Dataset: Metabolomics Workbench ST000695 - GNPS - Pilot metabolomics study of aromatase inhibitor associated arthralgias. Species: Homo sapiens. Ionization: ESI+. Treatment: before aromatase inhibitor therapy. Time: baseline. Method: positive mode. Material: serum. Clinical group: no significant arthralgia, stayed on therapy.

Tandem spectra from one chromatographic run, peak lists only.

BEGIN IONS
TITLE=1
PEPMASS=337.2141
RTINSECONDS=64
337.2134 100
279.0945 22
133.0654 15
216.9491 9
187.1154 7
201.0448 5
277.0264 4
59.0641 4
119.0826 4
159.1148 4
187.1020 2
174.9252 2
129.0735 2
259.9572 2
256.9600 2
190.9117 1
149.0979 1
END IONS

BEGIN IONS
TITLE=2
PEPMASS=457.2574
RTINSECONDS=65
457.2553 100
337.2053 45
59.0631 24
161.1336 13
397.2224 12
355.2114 6
119.0848 5
133.1026 4
439.3240 4
397.2513 4
403.3627 4
397.2935 3
396.9954 3
256.9699 2
422.3224 2
422.3372 2
421.1430 2
396.9743 2
397.1289 2
135.0849 2
END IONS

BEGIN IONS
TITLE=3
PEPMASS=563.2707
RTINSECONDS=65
563.2725 100
195.0356 30
59.0621 10
557.3948 5
503.3046 4
483.4084 3
439.0977 2
557.7337 2
59.0685 2
337.1895 2
116.9687 1
147.1038 1
134.9788 1
503.1805 1
END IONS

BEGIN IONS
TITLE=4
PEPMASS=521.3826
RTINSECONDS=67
521.3866 100
504.2434 45
504.2177 19
512.8799 14
147.0968 8
73.0372 5
274.2732 5
59.0508 5
101.0583 3
59.0612 2
145.1256 2
END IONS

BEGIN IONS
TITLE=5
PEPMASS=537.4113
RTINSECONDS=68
520.2396 100
502.3929 41
400.1791 36
450.1526 30
519.3892 28
501.3943 27
449.1459 19
392.2966 16
337.0191 15
520.2752 14
484.3821 13
481.1974 13
358.2196 11
106.0719 10
280.1252 10
274.1762 10
502.3784 9
195.0454 8
133.0718 7
279.1187 7
119.0878 7
134.0681 5
133.0600 5
END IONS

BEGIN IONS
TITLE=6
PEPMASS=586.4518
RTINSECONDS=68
586.4465 100
274.2723 25
569.4094 10
358.2220 9
533.4158 8
359.2115 6
159.1403 6
173.1532 6
569.4350 3
115.1122 3
371.2403 3
161.1146 2
569.1832 2
359.2394 2
358.2094 2
117.0914 2
263.1756 2
217.1869 1
58.0689 1
END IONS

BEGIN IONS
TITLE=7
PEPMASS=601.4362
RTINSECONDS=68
601.4387 100
358.2203 19
565.2052 8
191.1320 6
147.1003 5
203.1626 5
592.9223 4
133.0812 4
186.2235 3
584.3728 3
233.0761 2
59.0487 1
END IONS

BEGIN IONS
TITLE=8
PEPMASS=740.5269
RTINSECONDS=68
358.2156 100
740.5311 96
344.2010 27
732.0169 19
397.1965 16
END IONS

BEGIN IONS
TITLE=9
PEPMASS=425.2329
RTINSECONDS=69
159.1188 100
425.2300 40
348.2922 30
119.0845 20
390.3030 16
133.0620 14
157.0980 10
101.0635 8
59.0662 6
END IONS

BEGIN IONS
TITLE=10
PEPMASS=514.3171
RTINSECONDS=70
514.3148 100
100.1117 19
415.2092 17
456.2795 16
119.0838 7
156.1388 5
83.0885 3
135.0763 3
55.0598 2
415.2301 2
397.1908 1
END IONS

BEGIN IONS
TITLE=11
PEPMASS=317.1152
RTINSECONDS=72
317.1117 100
256.9621 28
282.2514 16
300.2553 9
246.2280 8
264.2394 8
196.9177 5
196.9488 4
274.9800 3
136.9281 3
214.9654 3
83.0860 2
98.9780 2
END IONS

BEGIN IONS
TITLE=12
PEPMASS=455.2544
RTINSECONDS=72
455.2513 100
59.0619 77
294.2345 4
END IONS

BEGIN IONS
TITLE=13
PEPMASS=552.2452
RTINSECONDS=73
195.0352 100
358.2165 87
274.2737 65
552.2463 45
116.9684 20
494.3221 14
535.4051 11
517.3818 10
184.0727 4
END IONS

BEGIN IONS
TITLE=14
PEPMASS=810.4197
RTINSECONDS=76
397.2007 100
616.1761 47
263.1282 9
810.4282 6
793.5160 5
END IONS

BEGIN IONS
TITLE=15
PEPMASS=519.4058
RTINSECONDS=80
519.4041 100
184.0757 99
501.3969 98
484.3085 64
104.1072 60
393.1044 58
313.2596 52
256.9642 47
END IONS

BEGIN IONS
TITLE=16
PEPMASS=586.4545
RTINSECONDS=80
586.4476 100
415.2522 24
569.4210 5
569.4387 5
133.0852 5
89.0607 5
569.4054 3
59.0625 2
551.3906 2
113.0949 2
177.1142 2
527.2300 2
243.2324 1
359.2202 1
171.1456 1
274.2764 1
END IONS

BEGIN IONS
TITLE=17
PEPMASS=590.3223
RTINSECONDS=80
590.3175 100
531.2444 43
415.2036 8
104.1068 7
545.3364 7
407.2589 6
573.4004 5
277.2191 4
573.3765 4
146.9813 2
544.3361 2
END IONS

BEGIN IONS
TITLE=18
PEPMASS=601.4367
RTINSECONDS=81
601.4366 100
480.1951 31
592.9222 20
177.1151 7
101.0597 5
249.1749 4
145.1289 3
173.1510 2
570.2924 2
59.0642 2
504.1922 2
END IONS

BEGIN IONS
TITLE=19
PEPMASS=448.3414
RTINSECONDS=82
431.1731 100
448.3393 38
375.1155 16
223.0519 8
319.0469 7
END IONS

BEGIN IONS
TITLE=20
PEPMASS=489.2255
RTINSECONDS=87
489.2288 100
59.0620 37
472.2770 10
416.2138 10
250.1147 7
133.0650 6
249.1129 5
105.0711 4
119.0878 3
454.3963 3
303.2235 3
229.0876 3
472.3304 3
134.0653 2
209.1148 2
429.2022 2
369.1718 2
418.3704 2
309.1611 2
234.1189 1
END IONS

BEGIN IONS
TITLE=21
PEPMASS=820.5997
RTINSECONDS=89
820.5976 100
542.3211 11
635.3840 10
518.3217 3
133.0851 2
177.1113 2
803.5674 2
483.2492 1
89.0604 1
591.3528 1
309.1917 1
459.2433 1
221.1363 1
END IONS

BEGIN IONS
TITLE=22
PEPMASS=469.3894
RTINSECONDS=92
469.3842 100
415.3571 77
433.3645 77
349.1622 23
397.3461 21
291.2317 17
367.3554 15
451.3828 13
405.3684 12
452.3601 5
277.2292 5
349.3416 5
81.0719 5
207.1698 4
367.1719 4
133.0999 4
281.2453 4
189.1606 4
367.3718 4
331.3292 3
85.0287 3
309.2407 3
451.3614 3
433.3992 3
END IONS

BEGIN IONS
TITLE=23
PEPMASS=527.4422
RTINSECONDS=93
527.4401 100
59.0632 26
113.0950 5
195.0362 3
328.2071 3
386.2742 3
217.0229 3
133.0827 2
468.2677 1
407.1628 1
327.2099 1
END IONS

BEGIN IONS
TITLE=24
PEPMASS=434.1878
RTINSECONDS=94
134.0362 100
434.1917 82
417.2236 28
119.0882 10
399.3283 6
399.2480 6
417.2606 5
END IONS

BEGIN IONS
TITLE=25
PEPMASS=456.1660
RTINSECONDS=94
456.1695 100
156.1398 5
411.2127 3
439.2129 2
59.0615 1
149.0303 1
117.0899 1
END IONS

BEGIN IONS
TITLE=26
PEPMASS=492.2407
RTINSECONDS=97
492.2454 100
363.1702 52
59.0628 43
475.2904 19
419.2340 18
475.3033 13
251.0453 13
307.1134 4
59.0831 3
END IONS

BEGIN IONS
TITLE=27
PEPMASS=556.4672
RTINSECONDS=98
371.2279 100
133.0864 23
498.3452 20
521.4160 19
539.4167 18
177.1127 14
89.0609 13
503.4031 5
327.2014 5
497.3427 4
221.1384 4
END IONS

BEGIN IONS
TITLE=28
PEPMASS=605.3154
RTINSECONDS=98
547.3622 100
546.3580 21
217.0179 11
411.0514 11
59.0650 8
104.1073 6
184.0753 6
END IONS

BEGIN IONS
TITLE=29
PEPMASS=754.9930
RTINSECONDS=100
518.3204 100
496.3344 86
754.9918 61
459.2534 32
478.3357 12
184.0734 10
561.4017 5
561.4185 5
534.2994 5
104.1086 5
END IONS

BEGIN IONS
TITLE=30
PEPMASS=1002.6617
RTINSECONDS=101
1002.6545 100
991.6730 28
496.3401 13
518.3263 8
534.2955 7
459.2543 2
748.2923 1
498.3550 1
184.0726 1
497.3484 1
END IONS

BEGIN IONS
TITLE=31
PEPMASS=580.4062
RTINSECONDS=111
522.3541 100
580.4037 14
184.0727 12
504.3418 6
END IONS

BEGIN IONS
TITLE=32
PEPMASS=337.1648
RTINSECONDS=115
337.1667 100
170.9944 20
151.0959 15
319.1940 15
185.0102 13
225.0419 10
320.2891 9
335.1507 9
156.9788 8
152.0995 7
239.0561 7
122.9728 5
165.0202 5
279.0935 5
199.0257 5
151.0042 5
211.0242 5
182.9959 4
89.0596 4
253.0708 4
153.0214 4
181.0522 3
148.9898 3
197.0105 3
139.0054 3
112.9895 3
167.0375 3
152.9924 3
136.9899 3
124.9915 3
213.0413 3
223.0274 3
168.9777 2
333.1348 2
179.0351 2
163.0033 2
END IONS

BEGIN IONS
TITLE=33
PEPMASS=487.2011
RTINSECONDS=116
487.2007 100
219.0559 10
353.1305 9
367.1378 5
470.3875 3
416.3682 3
434.3753 3
427.0145 2
372.2367 2
406.3716 2
470.2563 1
470.1323 1
217.0122 1
190.1741 1
189.1435 1
154.1380 1
119.0865 1
END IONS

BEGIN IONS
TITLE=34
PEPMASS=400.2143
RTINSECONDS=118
342.1620 100
341.1468 97
383.2874 72
356.2230 67
119.0855 60
271.1600 59
320.3070 57
300.1607 55
320.1927 50
340.1648 44
337.3170 44
337.3378 29
133.0629 27
85.0270 27
285.0914 27
283.2649 27
151.1537 24
123.1155 22
59.0616 15
299.1468 14
250.1105 13
91.0574 11
85.0331 11
57.0764 10
200.0734 9
107.0815 8
383.1993 8
205.1180 6
END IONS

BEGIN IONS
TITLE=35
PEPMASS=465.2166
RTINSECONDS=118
235.1484 100
331.1448 57
220.1241 37
237.1627 27
465.2184 27
281.1091 12
197.0715 10
119.0850 10
313.1360 10
299.1166 9
223.1468 8
448.3436 6
225.0636 5
167.0630 5
131.0859 4
END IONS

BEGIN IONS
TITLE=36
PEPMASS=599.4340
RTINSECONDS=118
319.1939 100
599.4332 54
337.2044 14
END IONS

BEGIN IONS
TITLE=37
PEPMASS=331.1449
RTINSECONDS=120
235.1474 100
220.1217 86
331.1478 51
281.1108 38
273.0160 24
313.1425 19
205.1031 13
149.0202 11
150.0268 8
92.0604 7
121.0977 5
116.9662 5
147.0840 4
314.1425 4
314.1951 4
END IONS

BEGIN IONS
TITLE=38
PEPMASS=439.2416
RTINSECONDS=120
319.1949 100
379.2162 15
337.2041 12
END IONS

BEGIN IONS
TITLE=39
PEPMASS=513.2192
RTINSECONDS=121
457.1505 100
513.2219 47
232.9854 9
319.1966 9
186.0768 8
495.3491 7
496.4023 6
184.0710 5
478.4066 5
432.3964 5
185.0780 5
195.0372 4
END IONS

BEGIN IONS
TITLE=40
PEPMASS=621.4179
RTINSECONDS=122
621.4208 100
522.3536 13
341.1782 12
561.3870 9
184.0732 7
517.1833 7
319.2044 4
603.4807 4
341.1982 3
561.4138 3
59.0654 2
104.1030 2
497.0896 2
561.1931 1
END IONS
